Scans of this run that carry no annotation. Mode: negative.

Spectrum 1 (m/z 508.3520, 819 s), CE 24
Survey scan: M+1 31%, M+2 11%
-----
(61.987, 999)
(59.013, 649)
(92.074, 303)
(285.302, 108)
(110.140, 92)
(51.985, 66)
-----

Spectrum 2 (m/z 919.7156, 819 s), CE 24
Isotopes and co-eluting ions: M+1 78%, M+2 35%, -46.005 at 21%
-----
(741.612, 999)
(742.609, 547)
(92.076, 316)
(874.693, 297)
(737.713, 246)
(696.977, 223)
(158.974, 222)
(406.772, 201)
(315.035, 200)
-----

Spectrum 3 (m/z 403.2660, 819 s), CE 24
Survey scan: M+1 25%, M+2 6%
-----
(403.264, 999)
(269.035, 369)
(61.987, 292)
(270.036, 198)
(256.906, 162)
(207.220, 156)
(72.959, 123)
(66.003, 119)
-----

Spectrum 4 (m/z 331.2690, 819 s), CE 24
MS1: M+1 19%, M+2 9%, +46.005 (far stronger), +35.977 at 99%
-----
(331.266, 999)
(112.985, 406)
(92.073, 253)
(238.810, 202)
(201.140, 185)
(183.943, 179)
(74.004, 159)
-----

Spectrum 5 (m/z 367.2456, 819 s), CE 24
-----
(61.987, 999)
(298.156, 486)
(310.284, 454)
(122.128, 372)
(138.071, 369)
(86.089, 361)
(97.940, 355)
(60.999, 320)
-----

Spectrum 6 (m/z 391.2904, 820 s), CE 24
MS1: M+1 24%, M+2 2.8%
-----
(59.013, 999)
(61.987, 19)
(60.016, 18)
(121.059, 12)
(332.273, 12)
(225.200, 12)
(143.990, 10)
-----

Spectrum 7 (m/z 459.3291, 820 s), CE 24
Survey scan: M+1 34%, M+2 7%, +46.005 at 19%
-----
(459.329, 999)
(92.076, 59)
(51.037, 52)
(92.071, 33)
(188.200, 28)
(67.932, 24)
(85.992, 24)
(63.885, 21)
-----

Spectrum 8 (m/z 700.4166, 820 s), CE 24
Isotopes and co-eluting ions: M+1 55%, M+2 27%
-----
(61.987, 999)
(507.319, 76)
(92.076, 73)
(92.071, 58)
(99.984, 49)
(112.984, 48)
-----

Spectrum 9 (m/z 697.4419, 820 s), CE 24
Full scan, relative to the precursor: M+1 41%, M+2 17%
-----
(505.321, 999)
(279.233, 545)
(146.966, 386)
(432.480, 331)
(432.405, 312)
(134.165, 281)
-----

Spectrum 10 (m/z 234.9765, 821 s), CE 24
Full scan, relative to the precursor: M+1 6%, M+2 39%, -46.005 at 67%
-----
(59.013, 999)
(191.984, 67)
(233.155, 45)
(207.952, 44)
(203.941, 42)
(61.987, 37)
(190.985, 31)
(202.939, 29)
(159.894, 28)
(138.996, 26)
(112.918, 22)
(57.020, 19)
-----

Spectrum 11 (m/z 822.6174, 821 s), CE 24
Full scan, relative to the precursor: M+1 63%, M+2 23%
-----
(61.987, 999)
(629.524, 65)
(92.074, 50)
(146.965, 49)
(220.107, 48)
(437.798, 46)
(337.113, 43)
(507.356, 43)
(155.141, 42)
(229.273, 42)
(313.213, 41)
(137.112, 40)
(65.054, 35)
-----

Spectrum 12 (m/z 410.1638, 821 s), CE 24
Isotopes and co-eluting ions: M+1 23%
-----
(325.184, 999)
(326.188, 312)
(61.987, 257)
(92.076, 134)
(263.103, 83)
(82.950, 79)
(270.934, 78)
(68.054, 57)
-----

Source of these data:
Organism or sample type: Homo sapiens
Acquired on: Thermo Q Exactive Orbitrap
Material: cultured cells
Strain: K562
Genotype: IFITM3 overexpression
Sample: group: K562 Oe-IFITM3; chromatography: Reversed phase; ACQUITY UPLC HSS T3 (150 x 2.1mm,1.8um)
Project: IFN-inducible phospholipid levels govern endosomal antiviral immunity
